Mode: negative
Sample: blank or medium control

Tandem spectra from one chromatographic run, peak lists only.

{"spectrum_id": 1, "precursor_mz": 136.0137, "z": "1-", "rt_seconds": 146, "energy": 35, "ms2": {"65.997": 100, "65.013": 93, "136.014": 44, "109.940": 22, "109.003": 12, "93.008": 7, "67.000": 3}}

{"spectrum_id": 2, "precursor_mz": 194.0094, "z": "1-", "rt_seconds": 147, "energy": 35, "ms2": {"65.997": 100, "194.009": 66, "102.008": 43, "164.011": 3, "142.003": 2, "166.015": 2, "118.003": 2, "90.008": 2}}

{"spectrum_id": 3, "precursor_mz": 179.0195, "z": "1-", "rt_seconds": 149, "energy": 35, "ms2": {"65.013": 100, "109.003": 82, "65.997": 54, "136.014": 47, "108.019": 19, "179.022": 13, "93.008": 6, "152.009": 5, "161.993": 4, "126.008": 3, "110.006": 2}}

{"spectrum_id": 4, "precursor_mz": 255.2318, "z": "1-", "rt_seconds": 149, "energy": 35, "ms2": {"255.232": 100, "255.287": 1}}

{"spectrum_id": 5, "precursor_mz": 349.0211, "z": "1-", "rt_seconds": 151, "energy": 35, "ms2": {"165.019": 100, "349.020": 26, "294.015": 22, "293.032": 13, "321.026": 11, "266.021": 10, "190.014": 8, "157.014": 6, "206.010": 4}}

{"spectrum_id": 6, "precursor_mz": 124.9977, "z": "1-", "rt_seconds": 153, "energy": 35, "ms2": {"124.998": 100, "81.008": 1}}

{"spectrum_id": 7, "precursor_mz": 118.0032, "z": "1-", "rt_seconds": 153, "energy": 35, "ms2": {"118.003": 100, "65.997": 9}}

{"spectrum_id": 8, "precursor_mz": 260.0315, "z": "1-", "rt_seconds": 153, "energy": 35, "ms2": {"190.014": 100, "217.025": 39, "206.010": 4, "260.032": 2}}

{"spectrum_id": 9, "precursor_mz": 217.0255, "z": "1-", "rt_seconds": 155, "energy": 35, "ms2": {"190.014": 100, "217.026": 24}}

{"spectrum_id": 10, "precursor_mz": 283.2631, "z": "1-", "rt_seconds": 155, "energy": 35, "ms2": {"283.263": 100, "256.037": 4, "190.015": 1, "229.026": 1}}

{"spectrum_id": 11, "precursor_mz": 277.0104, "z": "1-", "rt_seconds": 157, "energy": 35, "ms2": {"206.010": 100, "277.010": 14, "207.013": 6, "190.014": 5, "178.014": 2}}

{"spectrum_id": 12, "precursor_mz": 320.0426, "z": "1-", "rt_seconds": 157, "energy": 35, "ms2": {"320.043": 100, "165.019": 22, "293.032": 21, "190.014": 11, "304.024": 9, "266.021": 3, "279.030": 2, "222.005": 1, "180.017": 1, "255.029": 1, "293.006": 1, "141.019": 1, "112.998": 1, "241.025": 1, "293.066": 1, "294.039": 1, "181.033": 1, "252.017": 1}}

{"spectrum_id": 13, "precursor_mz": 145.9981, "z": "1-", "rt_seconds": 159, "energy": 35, "ms2": {"65.997": 100, "145.998": 42, "102.008": 10, "67.000": 3, "119.007": 3}}

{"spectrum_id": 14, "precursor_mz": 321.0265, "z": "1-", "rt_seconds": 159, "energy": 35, "ms2": {"165.019": 100, "293.032": 14, "266.021": 11, "190.014": 9}}

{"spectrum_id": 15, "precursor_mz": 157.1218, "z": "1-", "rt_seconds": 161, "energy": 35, "ms2": {"102.008": 100, "157.122": 97, "130.003": 25, "113.059": 9, "113.096": 2}}

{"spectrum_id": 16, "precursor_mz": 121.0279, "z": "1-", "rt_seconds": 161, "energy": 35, "ms2": {"121.028": 100, "65.997": 65, "93.033": 11, "94.028": 6, "79.956": 3, "67.000": 2}}

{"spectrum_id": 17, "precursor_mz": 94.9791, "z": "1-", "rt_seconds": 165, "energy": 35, "ms2": {"76.969": 100, "94.979": 73}}

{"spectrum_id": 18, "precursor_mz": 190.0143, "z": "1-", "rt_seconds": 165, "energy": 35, "ms2": {"190.014": 100, "114.008": 2, "136.998": 1, "65.997": 1, "164.009": 1, "121.003": 1}}

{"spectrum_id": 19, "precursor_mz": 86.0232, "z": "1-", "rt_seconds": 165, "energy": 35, "ms2": {"86.023": 100, "59.012": 3, "74.947": 1}}

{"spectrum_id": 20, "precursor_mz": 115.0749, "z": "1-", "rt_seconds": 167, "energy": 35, "ms2": {"115.075": 100, "71.049": 42, "59.012": 9, "97.028": 5, "89.013": 4, "71.012": 3, "98.023": 3, "74.023": 2, "72.044": 2, "97.039": 2, "87.055": 2, "73.039": 2}}

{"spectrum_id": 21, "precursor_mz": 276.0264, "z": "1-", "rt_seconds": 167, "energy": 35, "ms2": {"206.009": 100, "190.014": 20, "205.026": 17, "276.027": 9, "180.030": 7, "178.014": 4, "249.016": 4, "102.008": 4, "194.009": 3, "181.014": 2, "192.030": 2}}

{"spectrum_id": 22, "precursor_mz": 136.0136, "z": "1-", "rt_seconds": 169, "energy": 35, "ms2": {"65.997": 100, "65.013": 84, "136.014": 44, "109.940": 22, "109.003": 14, "93.008": 6}}

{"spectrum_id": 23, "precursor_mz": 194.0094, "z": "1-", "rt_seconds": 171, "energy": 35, "ms2": {"65.997": 100, "194.009": 69, "102.008": 47, "164.011": 3, "166.014": 3, "142.003": 3, "118.003": 2}}

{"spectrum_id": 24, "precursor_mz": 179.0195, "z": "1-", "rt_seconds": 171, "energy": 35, "ms2": {"65.013": 100, "109.003": 74, "65.997": 50, "136.014": 46, "108.019": 17, "179.022": 12, "93.008": 5, "152.008": 5, "161.993": 4, "126.008": 2}}

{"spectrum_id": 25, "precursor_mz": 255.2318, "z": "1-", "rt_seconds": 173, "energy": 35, "ms2": {"255.232": 100}}

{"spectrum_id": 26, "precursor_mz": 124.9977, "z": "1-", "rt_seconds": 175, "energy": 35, "ms2": {"124.998": 100, "81.008": 1, "71.030": 1, "56.990": 1}}

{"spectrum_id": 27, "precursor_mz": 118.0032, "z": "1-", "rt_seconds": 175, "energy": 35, "ms2": {"118.003": 100, "65.997": 8, "61.930": 1, "69.054": 1}}

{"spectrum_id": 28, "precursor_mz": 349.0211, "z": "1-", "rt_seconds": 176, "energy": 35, "ms2": {"165.019": 100, "349.020": 27, "294.016": 25, "293.032": 13, "266.021": 12, "321.026": 12, "190.014": 8, "157.014": 6, "206.010": 5, "241.027": 2}}

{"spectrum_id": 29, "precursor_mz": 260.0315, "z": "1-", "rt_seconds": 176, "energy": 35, "ms2": {"190.014": 100, "217.026": 39, "206.010": 4, "260.032": 3}}

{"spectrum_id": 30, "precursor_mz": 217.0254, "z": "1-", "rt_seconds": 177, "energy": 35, "ms2": {"190.014": 100, "217.025": 25}}

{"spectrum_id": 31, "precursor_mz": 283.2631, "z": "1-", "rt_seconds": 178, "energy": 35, "ms2": {"283.263": 100, "256.036": 3, "190.015": 1}}

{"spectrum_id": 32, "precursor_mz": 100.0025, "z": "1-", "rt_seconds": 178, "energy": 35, "ms2": {"72.992": 100, "100.003": 72, "82.028": 3, "58.028": 2, "59.012": 2}}

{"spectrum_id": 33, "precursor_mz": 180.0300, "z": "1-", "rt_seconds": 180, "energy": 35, "ms2": {"180.030": 100, "126.008": 8, "153.019": 3, "65.013": 2, "110.006": 2, "109.003": 2, "65.997": 2, "66.016": 2, "137.018": 2, "67.000": 1, "102.008": 1}}

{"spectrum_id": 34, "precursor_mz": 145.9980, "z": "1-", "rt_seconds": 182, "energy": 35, "ms2": {"65.997": 100, "145.998": 45, "102.008": 9, "67.000": 3, "119.007": 3}}

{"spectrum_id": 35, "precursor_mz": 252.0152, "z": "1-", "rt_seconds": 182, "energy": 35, "ms2": {"180.030": 100, "153.019": 70, "126.008": 47, "165.019": 27, "181.033": 21, "102.008": 15, "65.997": 12, "140.011": 11, "179.022": 11, "207.013": 10, "208.025": 10, "181.014": 8, "225.004": 7, "198.005": 7, "252.013": 7, "197.009": 6, "118.003": 5, "185.992": 4, "209.009": 4, "206.009": 4, "142.003": 3, "170.010": 3, "182.011": 2, "169.998": 2, "156.006": 2}}

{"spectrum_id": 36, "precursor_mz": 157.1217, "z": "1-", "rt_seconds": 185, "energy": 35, "ms2": {"102.008": 100, "157.122": 88, "130.003": 28, "113.059": 10, "113.096": 3}}

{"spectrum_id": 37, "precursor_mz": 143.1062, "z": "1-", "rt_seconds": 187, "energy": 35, "ms2": {"143.106": 100, "99.044": 13, "100.002": 11, "89.013": 7, "99.080": 7, "125.059": 6, "73.028": 5, "87.007": 4, "59.012": 4, "97.064": 3, "83.049": 3, "116.024": 3, "113.023": 3, "57.033": 2, "115.038": 2, "85.028": 1, "100.075": 1, "71.049": 1, "71.012": 1, "65.997": 1, "74.023": 1, "100.039": 1, "69.033": 1, "117.008": 1, "115.086": 1, "97.028": 1, "81.033": 1, "87.044": 1}}

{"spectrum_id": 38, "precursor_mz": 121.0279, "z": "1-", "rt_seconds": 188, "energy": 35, "ms2": {"121.028": 100, "65.997": 69, "93.033": 16, "94.028": 7, "79.956": 2, "71.032": 2}}

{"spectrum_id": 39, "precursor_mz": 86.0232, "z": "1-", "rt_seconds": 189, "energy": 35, "ms2": {"86.023": 100, "59.012": 2}}

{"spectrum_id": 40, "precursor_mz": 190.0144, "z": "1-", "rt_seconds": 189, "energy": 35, "ms2": {"190.014": 100, "114.008": 2, "136.997": 2, "65.997": 1, "164.010": 1, "136.013": 1}}

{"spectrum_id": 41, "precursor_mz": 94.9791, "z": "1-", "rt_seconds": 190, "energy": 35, "ms2": {"76.969": 100, "94.979": 76}}

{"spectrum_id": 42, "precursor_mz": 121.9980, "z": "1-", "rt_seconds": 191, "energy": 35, "ms2": {"121.998": 100, "94.028": 68, "65.997": 25, "67.000": 17, "66.033": 11, "65.013": 7, "95.012": 5, "60.992": 5}}

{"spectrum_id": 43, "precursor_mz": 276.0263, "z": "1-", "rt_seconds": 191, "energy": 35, "ms2": {"206.010": 100, "190.015": 21, "205.026": 19, "276.027": 9, "180.030": 7, "178.015": 5, "249.017": 4, "181.014": 3, "102.008": 3, "194.009": 3, "240.015": 2, "233.020": 2}}

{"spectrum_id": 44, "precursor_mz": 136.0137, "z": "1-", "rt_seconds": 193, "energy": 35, "ms2": {"65.997": 100, "65.013": 82, "136.014": 47, "109.941": 20, "109.003": 13, "93.008": 6}}

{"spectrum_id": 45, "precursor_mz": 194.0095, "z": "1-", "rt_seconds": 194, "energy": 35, "ms2": {"65.997": 100, "194.009": 69, "102.008": 44, "164.011": 3, "142.003": 3, "166.015": 3, "118.003": 2}}

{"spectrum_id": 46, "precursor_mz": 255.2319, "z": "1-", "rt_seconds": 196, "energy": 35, "ms2": {"255.232": 100, "255.287": 1}}

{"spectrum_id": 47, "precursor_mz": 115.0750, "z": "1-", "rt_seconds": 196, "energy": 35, "ms2": {"115.075": 100, "71.049": 48, "59.012": 7, "97.028": 6, "89.013": 4, "71.012": 4, "74.023": 4, "98.023": 3, "72.044": 3, "87.055": 2, "73.039": 2, "65.997": 1, "97.039": 1}}

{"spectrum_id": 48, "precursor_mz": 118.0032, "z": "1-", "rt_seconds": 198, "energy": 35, "ms2": {"118.003": 100, "65.997": 8, "73.056": 1}}

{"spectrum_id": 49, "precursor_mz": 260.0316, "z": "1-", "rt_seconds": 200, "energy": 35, "ms2": {"190.014": 100, "217.025": 38, "206.009": 4, "260.032": 2}}

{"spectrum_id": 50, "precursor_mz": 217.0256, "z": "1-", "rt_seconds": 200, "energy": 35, "ms2": {"190.014": 100, "217.026": 25}}

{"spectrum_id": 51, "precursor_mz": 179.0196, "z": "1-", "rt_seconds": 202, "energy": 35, "ms2": {"65.013": 100, "109.003": 79, "65.997": 52, "136.014": 46, "108.019": 17, "179.022": 12, "152.009": 6, "93.008": 6, "161.993": 4, "126.008": 3}}
